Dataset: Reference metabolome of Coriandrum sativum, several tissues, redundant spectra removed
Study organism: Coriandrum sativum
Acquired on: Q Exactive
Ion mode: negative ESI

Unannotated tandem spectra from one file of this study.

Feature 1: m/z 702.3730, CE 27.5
61.988[100]

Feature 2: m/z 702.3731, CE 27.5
61.988[100]

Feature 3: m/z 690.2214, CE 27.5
61.988[100]

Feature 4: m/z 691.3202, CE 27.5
88.988[100] 60.993[16] 628.214[15] 89.024[9] 629.211[6]
552.197[5] 59.014[4]

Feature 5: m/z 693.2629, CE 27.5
163.040[100] 119.050[88] 325.093[18] 191.056[13] 164.044[5]
367.103[4] 120.054[4] 93.035[4] 59.014[3]

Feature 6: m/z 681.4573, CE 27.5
351.215[100] 233.116[92] 329.233[80] 251.127[22] 211.134[19]
165.129[18] 249.111[16] 681.456[12] 229.144[12] 352.218[12]
221.116[10] 231.100[9] 193.085[8] 330.236[8]

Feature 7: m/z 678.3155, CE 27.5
61.988[100]

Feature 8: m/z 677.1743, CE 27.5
177.019[100] 339.072[58] 191.056[20] 176.012[10] 340.076[5]
337.093[5] 178.023[5] 93.035[4]

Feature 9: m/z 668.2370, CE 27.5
61.988[100]

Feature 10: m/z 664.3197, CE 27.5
61.988[100]

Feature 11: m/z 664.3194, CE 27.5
61.988[100]

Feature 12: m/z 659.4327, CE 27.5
59.014[100]

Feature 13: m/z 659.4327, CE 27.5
59.014[100]

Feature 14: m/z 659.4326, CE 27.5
59.014[100]

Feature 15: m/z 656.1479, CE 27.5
593.151[100] 285.040[72] 284.033[56] 255.030[37] 61.988[22]
227.035[21] 594.155[18] 229.051[8] 286.044[6] 256.035[6]
257.045[5]

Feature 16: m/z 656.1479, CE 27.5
593.151[100] 285.040[71] 284.033[58] 255.030[39] 61.988[22]
227.035[21] 594.155[19] 229.051[9] 286.044[7] 256.035[6]
257.045[5]

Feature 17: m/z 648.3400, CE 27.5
61.988[100]

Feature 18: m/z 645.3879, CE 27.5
193.051[100] 134.038[90] 451.329[18] 117.035[9] 149.061[7]
194.054[5] 135.041[4]

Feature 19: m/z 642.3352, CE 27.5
61.988[100]

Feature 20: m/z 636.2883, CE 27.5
61.988[100]

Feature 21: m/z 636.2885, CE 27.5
61.988[100]

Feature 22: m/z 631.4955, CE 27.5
277.217[100] 278.221[9] 61.988[5]

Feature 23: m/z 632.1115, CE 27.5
177.019[100] 381.083[60] 423.093[12] 176.011[12] 59.014[9]
382.086[7] 178.023[5] 363.072[5] 57.034[4]

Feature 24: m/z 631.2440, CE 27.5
116.929[100] 99.926[10] 117.020[9] 117.929[6] 73.030[5]

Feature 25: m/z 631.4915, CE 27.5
61.988[100]

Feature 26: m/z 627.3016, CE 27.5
59.014[100] 141.017[70] 61.988[26] 339.001[4]

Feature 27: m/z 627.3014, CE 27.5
59.014[100] 141.017[65] 61.988[12] 171.947[7] 339.002[4]
193.051[4] 134.038[3]

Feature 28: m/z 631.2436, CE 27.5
116.929[100] 99.926[10] 117.020[9] 117.929[6] 73.030[4]

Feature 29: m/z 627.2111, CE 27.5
627.211[100] 551.193[37] 495.167[16] 552.196[11] 481.150[8]
595.183[7] 496.171[5] 452.149[4] 536.168[3] 540.170[3]
586.171[3] 572.154[2] 508.180[2] 535.161[2]

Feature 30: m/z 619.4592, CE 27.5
295.228[100] 277.217[34] 171.103[20] 69.879[11] 296.232[8]
78.959[7] 278.221[6] 61.988[4] 152.997[4]

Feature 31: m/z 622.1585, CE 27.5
61.988[100]

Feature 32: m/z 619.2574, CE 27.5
459.182[100] 619.258[88] 533.219[84] 518.196[45] 460.186[19]
534.222[16] 473.198[16] 416.164[14] 519.199[9] 532.211[7]
474.205[7] 587.231[5] 415.157[3]

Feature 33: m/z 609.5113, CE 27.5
279.233[100] 280.236[11] 61.988[4]

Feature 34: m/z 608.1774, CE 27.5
61.988[100]

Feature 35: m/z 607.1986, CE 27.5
78.959[100] 607.198[81] 196.895[49] 115.921[36] 152.996[35]
179.892[32] 116.929[30] 180.900[25] 236.926[23] 279.233[11]
235.918[10] 99.926[10] 499.157[8] 571.176[8]

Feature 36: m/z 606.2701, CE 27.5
78.959[100] 346.056[63] 96.970[25] 88.988[19] 134.047[15]
606.271[8] 347.058[4] 211.002[3]

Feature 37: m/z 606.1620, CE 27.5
61.988[100]

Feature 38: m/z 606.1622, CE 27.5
61.988[100]

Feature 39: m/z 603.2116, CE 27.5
116.929[100] 117.020[10] 99.926[9] 117.929[6] 73.030[5]
116.972[3]

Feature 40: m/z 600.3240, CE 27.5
61.988[100]

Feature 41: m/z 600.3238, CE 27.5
61.988[100]

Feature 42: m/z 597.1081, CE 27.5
78.959[100] 597.108[47] 96.970[21] 96.960[14] 259.022[11]

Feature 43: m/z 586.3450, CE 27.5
61.988[100]

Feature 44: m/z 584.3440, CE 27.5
61.988[100] 69.929[4]

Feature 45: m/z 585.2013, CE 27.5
115.921[100] 116.929[38] 99.926[22] 585.200[11] 549.179[8]
99.009[6] 116.921[6] 226.965[5] 96.970[5] 567.192[4]
365.106[4] 96.960[4] 476.148[4] 100.934[4]

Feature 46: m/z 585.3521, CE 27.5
61.988[100] 78.959[3]

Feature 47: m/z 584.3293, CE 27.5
61.988[100] 524.352[4]

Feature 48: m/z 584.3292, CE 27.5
61.988[100]

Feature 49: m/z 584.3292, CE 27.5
61.988[100]

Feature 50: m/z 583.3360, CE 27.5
61.988[100] 78.959[12] 196.895[4] 152.996[3] 59.014[3]

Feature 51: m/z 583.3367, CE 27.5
61.988[100]

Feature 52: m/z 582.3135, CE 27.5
61.988[100] 523.348[4] 522.337[3] 59.014[3]

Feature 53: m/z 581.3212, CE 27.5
61.988[100]

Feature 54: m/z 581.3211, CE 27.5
61.988[100]

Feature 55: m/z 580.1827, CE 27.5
61.988[100]

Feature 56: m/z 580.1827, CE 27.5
61.988[100]

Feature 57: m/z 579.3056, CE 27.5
61.988[100]

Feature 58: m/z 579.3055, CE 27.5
61.988[100]

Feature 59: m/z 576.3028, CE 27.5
61.988[100] 80.965[3]

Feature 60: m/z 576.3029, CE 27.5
61.988[100]
